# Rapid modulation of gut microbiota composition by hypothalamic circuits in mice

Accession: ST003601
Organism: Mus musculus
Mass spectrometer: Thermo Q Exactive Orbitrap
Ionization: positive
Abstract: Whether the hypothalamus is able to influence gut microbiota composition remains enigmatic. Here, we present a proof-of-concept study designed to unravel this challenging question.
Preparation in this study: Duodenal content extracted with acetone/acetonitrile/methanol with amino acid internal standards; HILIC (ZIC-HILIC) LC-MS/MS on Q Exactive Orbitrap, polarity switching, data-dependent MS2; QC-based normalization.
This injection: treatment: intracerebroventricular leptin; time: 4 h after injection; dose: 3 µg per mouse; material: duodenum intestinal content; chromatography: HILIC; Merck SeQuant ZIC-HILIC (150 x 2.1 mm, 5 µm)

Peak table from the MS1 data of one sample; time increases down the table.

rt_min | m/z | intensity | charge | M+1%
1.63 | 128.1070 | 7.5e4 | - | -
1.69 | 340.0845 | 1.7e6 | - | -
1.69 | 187.1077 | 1.5e6 | - | -
1.69 | 357.1111 | 1.1e6 | - | -
1.69 | 718.5810 | 1.0e6 | - | -
1.69 | 146.9803 | 7.8e5 | - | -
1.69 | 323.0579 | 7.5e5 | - | -
1.69 | 299.1387 | 4.2e5 | - | -
1.69 | 373.2216 | 3.1e5 | 1 | 24
1.69 | 202.1073 | 3.1e5 | - | -
1.69 | 164.0931 | 2.5e5 | - | -
1.69 | 459.2267 | 1.4e5 | - | -
1.69 | 223.1691 | 1.1e5 | - | -
1.69 | 202.0897 | 1.0e5 | - | -
1.69 | 387.2229 | 5.8e4 | - | -
1.74 | 716.5669 | 1.6e6 | - | -
1.74 | 417.2161 | 8.9e5 | - | -
1.74 | 393.1513 | 4.1e5 | - | -
1.74 | 198.1124 | 2.7e5 | - | -
1.74 | 484.3629 | 2.5e5 | 1 | 29
1.74 | 336.1287 | 1.9e5 | - | -
1.74 | 479.2497 | 1.1e5 | - | -
1.74 | 103.9552 | 5.4e4 | - | -
1.74 | 116.1070 | 3.7e4 | - | -
1.80 | 346.1968 | 8.3e5 | - | -
1.80 | 376.1533 | 5.3e5 | - | -
1.80 | 332.1270 | 3.6e5 | - | -
1.80 | 178.0896 | 3.5e5 | - | -
1.80 | 432.2800 | 3.0e5 | - | -
1.80 | 348.1582 | 2.4e5 | - | -
1.80 | 178.1226 | 1.2e5 | - | -
1.80 | 484.3113 | 1.0e5 | - | -
1.80 | 328.1862 | 1.0e5 | - | -
1.80 | 243.1336 | 7.4e4 | - | -
1.80 | 483.3167 | 5.0e4 | - | -
1.80 | 173.0920 | 4.9e4 | - | -
1.80 | 73.0842 | 4.2e4 | - | -
1.80 | 131.1179 | 3.7e4 | - | -
1.80 | 114.0621 | 3.1e4 | - | -
1.86 | 154.0498 | 7.1e5 | - | -
1.86 | 227.1388 | 6.0e5 | - | -
1.86 | 261.1441 | 4.4e5 | - | -
1.86 | 244.1290 | 2.0e5 | - | -
1.86 | 316.1321 | 1.9e5 | - | -
1.86 | 326.2071 | 1.6e5 | - | -
1.86 | 389.1846 | 9.7e4 | - | -
1.86 | 110.0600 | 5.4e4 | - | -
1.86 | 95.0569 | 4.6e4 | - | -
1.86 | 176.1135 | 4.5e4 | - | -
1.86 | 151.0866 | 2.9e4 | - | -
1.91 | 373.2078 | 1.3e6 | 1 | 15
1.91 | 263.1060 | 8.8e5 | - | -
1.91 | 208.0638 | 7.6e5 | - | -
1.91 | 245.0926 | 7.5e5 | - | -
1.91 | 277.1215 | 7.3e5 | - | -
1.91 | 247.1287 | 6.7e5 | - | -
1.91 | 295.0778 | 6.6e5 | - | -
1.91 | 114.0551 | 5.8e5 | - | -
1.91 | 472.2223 | 5.7e5 | - | -
1.91 | 316.1864 | 5.0e5 | - | -
1.91 | 176.0376 | 5.0e5 | - | -
1.91 | 88.0757 | 5.0e5 | - | -
1.91 | 416.2100 | 4.2e5 | - | -
1.91 | 436.2539 | 4.2e5 | - | -
1.91 | 184.0968 | 3.9e5 | - | -
1.91 | 127.0866 | 3.8e5 | - | -
1.91 | 358.1968 | 3.2e5 | - | -
1.91 | 130.0612 | 3.1e5 | - | -
1.91 | 154.0618 | 2.3e5 | - | -
1.91 | 230.1022 | 2.1e5 | - | -
1.91 | 242.1386 | 2.1e5 | - | -
1.91 | 204.0690 | 1.9e5 | - | -
1.91 | 141.1134 | 1.8e5 | - | -
1.91 | 124.1001 | 1.8e5 | - | -
1.91 | 185.0921 | 1.7e5 | - | -
1.91 | 62.0603 | 1.7e5 | - | -
1.91 | 469.3019 | 1.6e5 | - | -
1.91 | 470.2968 | 1.5e5 | - | -
1.91 | 415.2547 | 1.4e5 | - | -
1.91 | 498.3273 | 1.3e5 | - | -
1.91 | 482.3303 | 1.3e5 | - | -
1.91 | 161.0921 | 1.3e5 | - | -
1.91 | 290.1420 | 1.2e5 | - | -
1.91 | 371.2286 | 1.2e5 | - | -
1.91 | 272.1312 | 1.1e5 | - | -
1.91 | 387.1692 | 1.0e5 | - | -
1.91 | 128.0705 | 1.0e5 | - | -
1.91 | 232.1178 | 9.5e4 | - | -
1.91 | 307.1321 | 9.4e4 | - | -
1.91 | 81.0422 | 9.4e4 | - | -
1.91 | 459.2810 | 8.5e4 | - | -
1.91 | 279.1337 | 8.1e4 | - | -
1.91 | 390.1687 | 7.9e4 | - | -
1.91 | 515.2864 | 7.6e4 | - | -
1.91 | 127.0502 | 7.6e4 | - | -
1.91 | 131.0815 | 6.4e4 | - | -
1.91 | 500.3060 | 5.8e4 | - | -
1.91 | 126.0661 | 5.6e4 | - | -
1.91 | 457.2655 | 5.6e4 | - | -
1.91 | 75.0998 | 5.5e4 | - | -
